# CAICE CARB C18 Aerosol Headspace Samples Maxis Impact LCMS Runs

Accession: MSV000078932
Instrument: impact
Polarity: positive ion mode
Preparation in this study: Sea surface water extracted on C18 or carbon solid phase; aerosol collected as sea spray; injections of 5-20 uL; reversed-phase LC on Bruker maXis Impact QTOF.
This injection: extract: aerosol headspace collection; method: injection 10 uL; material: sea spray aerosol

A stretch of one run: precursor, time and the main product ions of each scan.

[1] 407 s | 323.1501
* 104.9947/45
* 155.0248/49
* 164.0793/52
* 191.1066/45
* 198.9909/42
* 205.0222/56
* 207.1347/81
* 213.0056/53
* 215.1179/49
* 217.9035/42
* 219.1352/51
* 233.0405/45
* 241.9272/47
* 261.0824/100
* 281.1139/44
* 288.1255/42
* 299.0950/47
* 306.1609/55
* 319.0852/41
* 321.0918/41
* 321.1951/42
* 321.2358/64

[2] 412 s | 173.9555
* 87.1100/12
* 92.0427/10
* 92.0580/13
* 103.0533/12
* 114.0286/13
* 118.0493/10
* 119.0580/21
* 130.9821/15
* 131.0630/27
* 131.9809/10
* 132.0669/100
* 133.0722/54
* 145.0761/35
* 146.0704/12
* 146.0973/14
* 157.0192/10
* 157.0516/10
* 157.0774/34
* 158.0848/53
* 159.0852/23
* 164.8340/10
* 172.1109/10

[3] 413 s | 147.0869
* 103.9659/12
* 105.9503/15
* 117.0662/13
* 119.0593/15
* 121.9607/11
* 131.0626/10
* 131.0892/16
* 131.9330/9
* 132.0153/16
* 132.0677/100
* 133.0707/27
* 145.0848/12

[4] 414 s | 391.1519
* 92.0448/76
* 113.9990/66
* 148.1138/75
* 152.9741/76
* 157.0170/74
* 211.0945/82
* 236.1167/71
* 243.1444/84
* 251.0181/87
* 266.8625/68
* 277.1206/74
* 303.0201/68
* 309.0943/82
* 310.9781/69
* 312.9239/69
* 327.0235/65
* 329.0296/65
* 333.1945/100
* 334.1935/72
* 343.2444/76
* 349.1130/98
* 375.0738/79

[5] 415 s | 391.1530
* 102.8940/58
* 117.9587/55
* 125.1026/55
* 136.8618/68
* 138.9636/59
* 139.1066/56
* 175.0154/100
* 179.0397/54
* 219.0528/56
* 225.0891/72
* 235.0544/69
* 251.0747/61
* 260.9056/54
* 273.0078/60
* 280.1178/54
* 291.0988/71
* 291.1747/58
* 300.9845/61
* 309.0067/66
* 321.1451/58
* 329.0474/67
* 339.0164/66

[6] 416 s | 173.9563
* 89.9353/8
* 98.9741/11
* 113.9607/6
* 118.0561/10
* 119.0594/24
* 120.0565/6
* 131.0583/23
* 131.9764/6
* 132.0669/100
* 133.0724/21
* 144.9579/6
* 146.0762/7
* 147.1014/6
* 152.0089/6
* 157.0759/21
* 158.0822/26
* 159.0818/6
* 159.0911/6
* 160.1147/8
* 161.0241/7
* 171.0972/9
* 171.9091/6

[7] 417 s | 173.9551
* 90.8997/6
* 98.9770/6
* 99.0019/6
* 99.0415/7
* 111.9823/8
* 116.9845/7
* 119.0591/12
* 131.0599/12
* 132.0675/100
* 133.0703/8
* 134.0784/6
* 144.9531/6
* 145.0730/21
* 145.1016/5
* 147.0918/7
* 157.0765/26
* 157.0982/8
* 158.0819/24
* 159.0117/7
* 160.1019/6
* 163.0010/6
* 171.0342/6

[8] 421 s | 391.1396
* 139.1091/59
* 145.0800/87
* 153.0110/65
* 164.1252/94
* 168.0101/63
* 192.0452/74
* 198.9404/66
* 222.9551/81
* 224.8357/84
* 225.0773/65
* 230.0449/69
* 246.0461/81
* 271.0924/81
* 287.0295/82
* 287.1340/60
* 291.1613/72
* 302.0344/79
* 310.1650/60
* 321.1738/66
* 332.9295/82
* 350.1248/100
* 373.9462/63

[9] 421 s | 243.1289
* 98.9746/100
* 99.9837/11
* 116.9848/9
* 117.0685/8
* 119.0597/25
* 131.9466/9
* 132.9605/8
* 135.0115/9
* 140.9633/8
* 149.9076/8
* 149.9660/11
* 152.0063/8
* 152.0478/10
* 158.9986/10
* 161.0114/10
* 169.0762/8
* 174.0814/10
* 187.0431/10
* 195.0986/11
* 199.9990/10
* 200.9789/8
* 224.0936/8

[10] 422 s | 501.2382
* 53.9067/53
* 133.0754/100
* 152.0554/56
* 155.8676/66
* 166.9188/59
* 183.1257/55
* 209.0076/53
* 221.1857/51
* 250.1081/51
* 256.9632/67
* 257.0684/56
* 257.1095/59
* 263.0781/55
* 311.0969/61
* 357.1495/54
* 371.2243/53
* 377.7779/61
* 394.8453/66
* 398.2827/65
* 398.9338/54
* 405.8227/95
* 418.0231/70

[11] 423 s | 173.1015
* 104.0481/12
* 115.1078/10
* 115.9590/10
* 118.0462/11
* 118.9954/11
* 119.0620/18
* 128.0491/10
* 128.0648/11
* 131.0595/60
* 132.0668/100
* 133.0293/12
* 133.0495/10
* 133.0708/9
* 135.0138/16
* 145.0767/25
* 146.0876/11
* 157.0795/36
* 158.0816/36
* 159.0898/10
* 160.0909/11
* 163.0438/10
* 171.0956/9

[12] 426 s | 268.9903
* 52.9864/10
* 98.9829/100
* 100.9825/9
* 104.9897/12
* 105.0108/14
* 108.0278/10
* 119.0498/12
* 121.0807/10
* 127.0722/11
* 136.0789/10
* 140.0841/14
* 140.9634/12
* 159.9157/10
* 165.0640/9
* 170.0941/13
* 173.0766/9
* 183.9422/9
* 185.9190/10
* 188.9355/10
* 212.1301/12
* 227.9515/14
* 246.9386/11

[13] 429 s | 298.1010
* 77.9588/39
* 98.9716/62
* 105.0687/44
* 117.0661/47
* 132.0632/35
* 143.0273/42
* 174.9337/46
* 175.0968/55
* 189.0778/35
* 195.0189/41
* 196.0367/38
* 198.9940/65
* 200.9987/35
* 203.1839/42
* 208.9884/100
* 212.0517/43
* 218.1001/45
* 219.2116/38
* 234.0280/38
* 246.9044/39
* 255.1304/43
* 271.0949/41

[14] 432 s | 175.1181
* 81.0083/8
* 98.9706/9
* 104.0524/11
* 105.0434/11
* 115.9586/8
* 116.0550/7
* 117.0748/7
* 131.0606/34
* 132.0671/100
* 133.0294/7
* 133.0744/7
* 135.0601/8
* 142.0681/9
* 145.0740/22
* 146.0767/14
* 146.0932/10
* 147.0843/7
* 155.0396/7
* 157.0701/18
* 158.0810/30
* 159.0911/15
* 173.1082/19

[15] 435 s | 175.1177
* 98.9750/18
* 101.9320/8
* 105.0679/8
* 116.8815/7
* 119.0573/9
* 128.0492/9
* 131.0593/23
* 131.9286/9
* 132.0244/8
* 132.0680/100
* 133.0732/16
* 140.9634/9
* 144.0757/9
* 145.0751/11
* 146.0844/8
* 156.0665/15
* 157.0751/31
* 158.0813/8
* 159.0883/14
* 160.0994/8
* 171.0891/7
* 173.1119/24

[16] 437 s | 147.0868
* 77.1043/13
* 102.9726/11
* 104.0472/11
* 105.0535/10
* 105.9481/13
* 108.9557/8
* 119.0634/13
* 121.0827/11
* 124.0061/9
* 124.0593/12
* 131.0595/43
* 131.1187/11
* 132.0014/6
* 132.0680/100
* 133.0731/14
* 135.1028/10
* 137.0153/9

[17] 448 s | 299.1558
* 112.1023/35
* 123.0768/36
* 125.0983/43
* 128.9532/36
* 143.0774/32
* 176.9332/34
* 177.0655/46
* 179.1808/40
* 180.9848/35
* 181.9948/34
* 189.0203/38
* 194.8997/35
* 198.9982/100
* 200.0011/44
* 200.1230/35
* 216.0845/32
* 227.9685/34
* 244.8839/34
* 256.0303/33
* 269.0891/45
* 274.9763/34
* 278.9443/43

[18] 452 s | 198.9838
* 54.0397/14
* 98.9725/100
* 99.9759/9
* 110.9512/9
* 116.9459/11
* 116.9857/10
* 126.9670/8
* 131.0665/8
* 134.9590/27
* 138.9004/12
* 139.9900/10
* 143.9445/10
* 162.8995/10
* 162.9655/9
* 170.0708/11
* 174.9549/13
* 175.0128/12
* 175.9845/12
* 177.0073/10
* 182.0860/10
* 183.0910/10
* 190.0634/9

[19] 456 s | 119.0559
* 92.0462/54
* 94.0532/9
* 119.0595/100

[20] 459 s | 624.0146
* 393.9690/4
* 415.9650/3
* 477.9873/7
* 540.0011/14
* 558.0107/7
* 622.0294/100

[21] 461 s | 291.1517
* 115.9542/36
* 123.1175/38
* 159.1068/32
* 167.8115/32
* 167.9162/90
* 168.9236/40
* 171.0938/32
* 172.1046/46
* 195.0688/37
* 206.1339/37
* 209.1197/41
* 209.9285/33
* 227.1069/33
* 237.1105/35
* 245.0828/35
* 247.1003/89
* 248.1041/100
* 249.1045/46
* 249.1263/54
* 262.1209/33
* 273.1258/33
* 275.1478/40

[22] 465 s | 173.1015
* 104.0541/10
* 114.9522/8
* 118.0776/9
* 119.0610/10
* 129.0458/10
* 131.0582/25
* 131.9673/7
* 132.0679/100
* 132.0907/13
* 133.0730/11
* 138.9731/14
* 144.0738/8
* 146.0902/10
* 152.9618/8
* 153.0134/9
* 156.0664/20
* 157.0777/18
* 158.0844/45
* 158.1130/11
* 160.0969/10
* 164.8750/9
* 171.1019/11

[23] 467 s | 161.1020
* 98.9781/7
* 99.0810/9
* 105.0576/8
* 119.0581/8
* 119.0801/10
* 131.0607/7
* 132.0686/36
* 133.0705/6
* 135.0947/9
* 145.0755/100
* 146.0849/54
* 146.9663/8
* 147.0877/22
* 147.9760/7
* 148.1136/9

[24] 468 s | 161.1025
* 96.9720/8
* 98.9761/9
* 103.9395/7
* 117.0661/8
* 118.9304/10
* 118.9672/6
* 119.0586/7
* 120.0608/7
* 131.0602/15
* 132.0680/12
* 143.8680/11
* 145.0762/100
* 146.0813/29
* 146.1143/6
* 147.0868/8
* 148.0507/5
* 159.0918/7

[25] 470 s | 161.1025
* 74.0580/6
* 88.9554/12
* 91.0343/5
* 98.9722/8
* 99.9639/9
* 104.0470/9
* 105.0678/9
* 118.9846/9
* 119.0595/22
* 119.0758/9
* 128.0581/8
* 131.0552/17
* 132.0683/23
* 133.0798/11
* 139.0104/7
* 144.0852/7
* 145.0762/100
* 145.1111/10
* 146.0837/73
* 147.0870/10
* 148.0895/11
* 151.0444/10

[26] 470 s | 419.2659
* 101.9518/68
* 104.9895/89
* 115.9607/79
* 126.8346/71
* 141.9875/71
* 157.0193/85
* 173.0190/63
* 181.0462/71
* 201.0805/68
* 210.0872/65
* 224.0794/66
* 228.9933/69
* 231.2074/84
* 272.3050/73
* 293.1500/94
* 297.1020/65
* 302.1516/84
* 303.1722/66
* 316.8263/87
* 333.1216/77
* 354.2768/100
* 357.0182/69

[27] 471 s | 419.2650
* 98.0287/77
* 145.0775/67
* 155.1088/70
* 171.0522/69
* 175.1099/70
* 224.8533/70
* 227.9231/83
* 229.0804/70
* 239.0252/70
* 253.0477/73
* 292.1254/72
* 293.1447/100
* 296.0437/91
* 303.0197/84
* 316.1151/70
* 333.1595/97
* 334.9168/83
* 336.8192/86
* 337.1916/75
* 357.1157/75
* 373.1502/77
* 392.0763/69

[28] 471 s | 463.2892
* 112.0474/52
* 135.0022/60
* 136.0649/48
* 139.0737/47
* 140.9656/48
* 186.0761/55
* 199.0075/66
* 211.0047/69
* 250.0043/47
* 261.9955/46
* 297.9560/48
* 298.9454/48
* 307.0555/64
* 315.1082/54
* 325.9020/48
* 337.1039/100
* 339.1992/52
* 369.1315/51
* 373.1363/62
* 391.2223/61
* 396.8948/64
* 407.2099/55

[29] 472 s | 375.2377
* 128.0627/56
* 129.9895/43
* 139.1089/42
* 158.0351/52
* 173.0818/48
* 180.8937/44
* 181.0703/51
* 205.0192/49
* 272.9420/47
* 272.9650/42
* 283.2014/41
* 291.0796/41
* 293.2005/54
* 296.1362/50
* 296.1704/57
* 310.9392/44
* 315.0166/50
* 315.1931/45
* 330.9294/48
* 351.9973/41
* 357.1460/53
* 373.1208/100

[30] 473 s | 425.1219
* 104.9932/31
* 116.0636/7
* 140.9847/8
* 184.8886/9
* 236.8292/7
* 260.1226/8
* 262.9825/19
* 264.9816/9
* 284.9680/8
* 302.1450/7
* 311.1534/9
* 324.3141/8
* 327.0127/12
* 337.0313/9
* 343.1331/100
* 344.1335/18
* 345.0012/8
* 345.1406/13
* 377.1525/8
* 385.1368/9
* 400.1824/8
* 423.2318/9

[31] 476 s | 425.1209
* 104.9892/16
* 105.0230/12
* 174.9075/10
* 180.9526/10
* 187.0323/10
* 209.9719/10
* 250.1239/10
* 256.9697/10
* 262.9819/28
* 269.0921/10
* 290.9236/10
* 301.8787/12
* 305.2325/10
* 309.0801/13
* 337.0275/11
* 340.9891/11
* 341.6724/11
* 343.1283/100
* 343.2250/11
* 344.1423/16
* 361.1331/18
* 384.1903/11

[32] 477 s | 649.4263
* 115.0866/100
* 149.1442/56
* 210.8749/63
* 273.0868/54
* 283.0243/85
* 290.8831/58
* 351.3033/57
* 353.1364/68
* 355.2771/67
* 359.3157/58
* 377.3156/64
* 378.3250/67
* 387.3079/62
* 405.0663/65
* 425.1690/57
* 449.8656/56
* 463.9948/56
* 480.1795/54
* 512.4717/59
* 552.0111/58
* 597.4449/54
* 634.2750/57

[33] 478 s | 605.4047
* 129.9895/79
* 186.8720/84
* 241.0650/69
* 262.9848/90
* 299.0075/100
* 305.9069/72
* 329.2098/71
* 344.1397/85
* 344.9775/84
* 348.9187/69
* 357.1615/75
* 369.2350/69
* 426.7983/72
* 449.4860/69
* 483.8642/71
* 497.0981/82
* 526.9235/95
* 528.3760/77
* 557.4346/90
* 561.8896/71
* 563.2103/72
* 581.1187/69

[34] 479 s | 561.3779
* 125.0226/37
* 159.0217/35
* 186.9970/34
* 216.0755/40
* 224.9369/38
* 253.0479/35
* 256.9442/39
* 258.2432/33
* 259.0907/39
* 295.2061/45
* 298.9283/32
* 303.9449/33
* 310.3027/44
* 337.8786/37
* 371.8991/32
* 402.7880/34
* 457.8936/37
* 475.0467/34
* 503.2531/38
* 539.0478/34
* 559.2999/34
* 559.5263/100

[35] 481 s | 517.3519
* 98.9723/54
* 104.9905/54
* 119.0605/60
* 126.0655/62
* 127.0095/58
* 155.0471/49
* 159.0770/53
* 177.1159/51
* 186.9948/62
* 219.0588/53
* 219.1618/48
* 246.9078/66
* 249.0937/52
* 257.1230/51
* 258.0836/57
* 263.8176/52
* 268.9911/100
* 307.9033/49
* 313.1808/52
* 362.2377/66
* 369.2543/51
* 386.0287/49

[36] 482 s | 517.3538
* 105.9975/41
* 113.0245/40
* 119.0513/40
* 153.0234/36
* 184.8915/54
* 186.9933/100
* 193.0581/43
* 205.0338/40
* 211.0427/36
* 239.1856/41
* 241.0252/35
* 268.9974/51
* 283.9052/35
* 284.1029/37
* 325.0346/35
* 334.9030/43
* 337.2617/38
* 378.0184/38
* 434.2008/38
* 459.5341/45
* 515.2310/39
* 515.2671/39

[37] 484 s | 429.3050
* 104.9885/100
* 122.1070/48
* 145.0227/52
* 154.9333/60
* 182.9512/68
* 183.0319/57
* 203.0822/60
* 214.1131/51
* 221.1093/52
* 230.8934/51
* 234.1471/62
* 262.9889/91
* 264.9430/62
* 277.1407/49
* 288.8891/46
* 297.8879/48
* 325.2245/60
* 329.1200/57
* 344.9854/71
* 364.1973/48
* 371.2480/57
* 427.3412/52

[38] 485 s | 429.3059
* 98.9762/38
* 104.9929/100
* 119.0585/37
* 123.0405/61
* 157.1491/37
* 173.0793/40
* 180.9797/49
* 181.0383/41
* 182.9471/62
* 184.8921/96
* 186.9934/84
* 213.1480/38
* 215.0510/38
* 222.9671/42
* 262.9809/54
* 269.0043/46
* 288.0142/38
* 298.8908/44
* 339.1741/42
* 339.2474/43
* 345.1268/70
* 348.9970/39

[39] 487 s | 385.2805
* 99.9461/61
* 123.9576/55
* 129.0639/59
* 161.1403/63
* 172.9511/61
* 184.0340/52
* 213.0086/65
* 222.9682/79
* 243.0235/57
* 249.9512/67
* 283.9652/64
* 285.1997/73
* 297.1982/52
* 303.1378/76
* 304.9756/67
* 343.1308/100
* 349.1678/55
* 358.2294/80
* 363.0367/57
* 369.1358/55
* 370.1222/53
* 383.1349/57

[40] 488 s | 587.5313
* 262.9854/100
* 263.9757/68
* 285.2063/72
* 296.9547/58
* 330.3040/54
* 338.9762/58
* 340.9635/61
* 342.8792/55
* 343.1297/56
* 344.9720/61
* 357.2137/51
* 390.8687/62
* 413.2639/65
* 420.9682/62
* 421.0335/56
* 439.0327/55
* 499.0020/61
* 547.8279/65
* 548.8757/54
* 549.3976/68
* 570.2640/51
* 584.3685/84

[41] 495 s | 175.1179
* 92.8986/11
* 98.9743/8
* 98.9881/10
* 117.0405/9
* 118.0690/8
* 119.0626/19
* 126.9692/8
* 131.0599/46
* 132.0677/100
* 133.0736/9
* 145.0767/41
* 146.0711/18
* 146.9521/9
* 149.9760/8
* 155.1363/8
* 156.0715/9
* 157.0732/14
* 158.0827/27
* 159.0921/10
* 160.1016/10
* 173.1097/28
* 173.1369/10

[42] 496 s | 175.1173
* 52.0611/7
* 76.0897/12
* 77.0433/9
* 90.0184/8
* 98.9777/10
* 104.0532/8
* 119.0605/23
* 130.0599/7
* 131.0591/29
* 131.9286/12
* 132.0668/100
* 133.0776/7
* 134.9609/7
* 143.0587/7
* 145.0744/18
* 146.0893/11
* 156.0691/8
* 157.0747/14
* 158.0855/26
* 159.0907/26
* 160.1033/9
* 173.1073/34

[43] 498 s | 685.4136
* 97.9876/65
* 116.0765/68
* 186.9957/64
* 203.0624/65
* 209.1489/58
* 336.0394/78
* 340.9382/73
* 344.9744/58
* 345.0002/57
* 357.1466/100
* 378.9740/74
* 401.2496/70
* 410.8787/61
* 437.0563/59
* 473.1207/59
* 491.6515/73
* 533.1275/72
* 542.8968/62
* 545.8941/70
* 556.4450/61
* 610.3853/58
* 650.8698/58

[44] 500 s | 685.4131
* 186.9863/77
* 189.0532/59
* 217.9535/59
* 225.1161/100
* 228.9754/61
* 229.0507/68
* 269.0024/71
* 315.1122/85
* 334.9210/80
* 339.9216/71
* 348.8929/68
* 357.1542/61
* 438.0044/71
* 440.1641/71
* 440.7639/67
* 444.8102/67
* 479.9662/64
* 508.6525/82
* 525.0630/76
* 527.8326/79
* 609.4076/61
* 683.4316/68

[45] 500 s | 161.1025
* 64.0561/14
* 98.9714/9
* 119.0629/14
* 121.8917/11
* 131.0620/10
* 132.0712/21
* 145.0756/100
* 146.0832/54

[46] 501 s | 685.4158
* 104.9904/74
* 128.9555/66
* 176.0350/73
* 246.9484/77
* 285.9222/59
* 307.1082/67
* 357.1951/61
* 358.1481/96
* 359.2463/59
* 368.9524/76
* 373.1314/61
* 408.2223/76
* 419.0285/59
* 423.8661/63
* 447.3259/70
* 497.2629/66
* 510.9827/100
* 519.0427/70
* 526.2346/59
* 547.8887/69
* 562.8472/64
* 683.4523/61

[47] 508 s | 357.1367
* 145.0154/49
* 146.0806/65
* 176.9518/77
* 198.9881/47
* 212.0924/52
* 213.0086/56
* 214.0023/53
* 222.9700/52
* 242.1500/61
* 255.0639/65
* 255.1846/53
* 268.3034/100
* 271.1186/47
* 273.1393/57
* 296.9788/59
* 304.1566/55
* 309.9234/57
* 310.1260/55
* 323.2334/52
* 338.3358/56
* 355.2509/65
* 355.2958/61

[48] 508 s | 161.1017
* 63.0051/11
* 70.9760/7
* 98.9742/9
* 117.0706/10
* 118.0646/10
* 119.0598/11
* 120.0522/10
* 131.0611/11
* 132.0661/21
* 133.0707/11
* 140.8666/8
* 143.0203/5
* 145.0752/100
* 146.0829/51
* 146.1094/4
* 147.0894/8
* 148.0799/8

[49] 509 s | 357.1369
* 79.8704/54
* 125.8534/71
* 131.0847/56
* 145.0728/51
* 153.8608/66
* 180.9794/59
* 187.1548/66
* 198.9881/59
* 217.0385/63
* 237.0187/54
* 241.0323/81
* 249.0308/76
* 255.0359/49
* 257.0574/51
* 259.0972/74
* 267.0606/83
* 311.1604/50
* 316.2710/71
* 338.3797/56
* 341.0517/50
* 354.3781/50
* 355.2743/100

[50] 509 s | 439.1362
* 174.9365/6
* 184.8847/7
* 190.9060/4
* 200.2271/7
* 203.0622/4
* 210.0527/5
* 224.8774/4
* 335.2339/5
* 339.0349/5
* 340.0425/5
* 341.0265/7
* 355.2434/6
* 357.1476/100
* 358.1543/35
* 359.1425/6
* 360.1552/4
* 364.1590/5
* 375.1595/13
* 381.1446/4
* 387.1546/4
* 397.0656/5
* 405.1624/6

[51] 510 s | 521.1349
* 128.9550/8
* 184.8901/17
* 191.9129/11
* 232.9768/8
* 280.9306/8
* 281.9414/8
* 297.1228/8
* 318.0134/9
* 322.0261/8
* 341.3419/8
* 347.2419/8
* 357.1474/100
* 358.1541/20
* 359.1535/8
* 419.2849/8
* 436.2664/8
* 439.1431/12
* 459.1244/8
* 463.1770/8
* 479.8832/9
* 484.0875/8
* 519.3688/9

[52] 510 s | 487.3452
* 147.9299/66
* 163.0315/56
* 260.8832/67
* 266.9016/55
* 283.1347/71
* 320.9742/67
* 321.0958/53
* 341.1031/52
* 342.9088/60
* 343.8816/73
* 357.2401/59
* 358.1531/100
* 364.2961/52
* 378.1804/56
* 387.2328/62
* 390.2764/62
* 416.0216/70
* 419.1628/52
* 443.1299/53
* 465.0577/63
* 475.0801/70
* 485.3922/62

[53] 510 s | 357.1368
* 129.0662/87
* 144.0567/72
* 167.9225/100
* 173.9621/94
* 182.9861/78
* 184.0340/61
* 186.1144/70
* 221.0234/61
* 228.9935/96
* 245.0116/61
* 245.0552/93
* 251.0181/74
* 255.0608/72
* 256.9702/61
* 265.0580/91
* 271.0925/57
* 277.1736/83
* 292.9795/59
* 305.8514/61
* 310.0705/82
* 338.3542/63
* 355.0486/65

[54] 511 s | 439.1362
* 104.9955/6
* 181.0196/5
* 184.8820/5
* 280.3306/5
* 289.3183/6
* 291.0697/5
* 298.9595/7
* 302.1934/5
* 306.0636/6
* 324.0598/8
* 325.1347/7
* 334.1898/7
* 339.0423/6
* 353.1776/7
* 353.7159/7
* 357.1469/100
* 358.1473/39
* 359.1539/11
* 360.1415/6
* 376.1747/6
* 412.9408/5
* 434.2087/6

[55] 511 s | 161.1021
* 50.9676/6
* 74.9215/9
* 119.0580/7
* 120.0762/10
* 131.0616/8
* 132.0710/10
* 144.0853/8
* 145.0756/100
* 145.8596/6
* 146.0837/54
* 147.0916/9
* 148.0969/6

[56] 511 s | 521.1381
* 63.0288/9
* 69.8961/8
* 104.9925/8
* 186.9971/17
* 189.1461/8
* 357.1472/100
* 358.1504/30
* 359.1439/9
* 359.4235/8
* 360.1536/9
* 360.1798/10
* 361.1976/8
* 376.1530/8
* 437.2140/10
* 439.1525/12
* 449.0310/10
* 453.0008/8
* 453.1658/8
* 458.2174/9
* 518.3950/8
* 519.2783/9
* 519.3727/8

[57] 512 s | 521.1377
* 161.0673/8
* 168.9938/9
* 224.8807/8
* 241.0963/8
* 341.1807/8
* 343.0635/9
* 349.9899/9
* 357.1493/100
* 358.1507/19
* 359.1418/10
* 361.2963/13
* 375.1590/9
* 395.1743/8
* 403.1964/8
* 436.8611/8
* 458.9929/10
* 475.3381/8
* 481.9946/8
* 512.4183/8
* 518.3822/9
* 519.1475/9
* 519.3242/8

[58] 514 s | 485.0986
* 119.0607/67
* 150.0441/89
* 172.9885/71
* 177.1132/100
* 201.1230/66
* 225.1459/67
* 227.0415/90
* 244.0227/81
* 251.1410/84
* 256.0367/66
* 262.9752/73
* 283.0277/87
* 283.0578/73
* 285.0050/83
* 342.3383/64
* 350.3687/84
* 353.1252/69
* 358.0789/67
* 360.1515/64
* 394.9328/64
* 482.8152/73
* 483.3025/79

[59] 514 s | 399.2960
* 115.9629/90
* 147.1136/42
* 181.0196/48
* 208.0659/45
* 217.1068/47
* 221.0322/59
* 223.1779/42
* 233.0740/51
* 259.9494/53
* 263.1333/49
* 297.1125/40
* 315.0557/44
* 315.1969/51
* 337.9885/100
* 357.1493/85
* 357.9961/78
* 358.1484/45
* 359.1461/54
* 360.1444/40
* 375.1547/54
* 378.0404/97
* 389.0390/42

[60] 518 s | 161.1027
* 63.9780/9
* 64.0656/8
* 83.0853/7
* 93.1316/6
* 100.9585/9
* 107.0441/7
* 117.9608/9
* 118.0537/13
* 119.0611/23
* 121.9641/10
* 126.9668/6
* 130.0666/9
* 131.0585/9
* 132.0686/8
* 133.0704/11
* 135.1063/11
* 145.0740/100
* 146.0812/30
* 147.0848/14
* 147.1050/6
* 149.1344/4
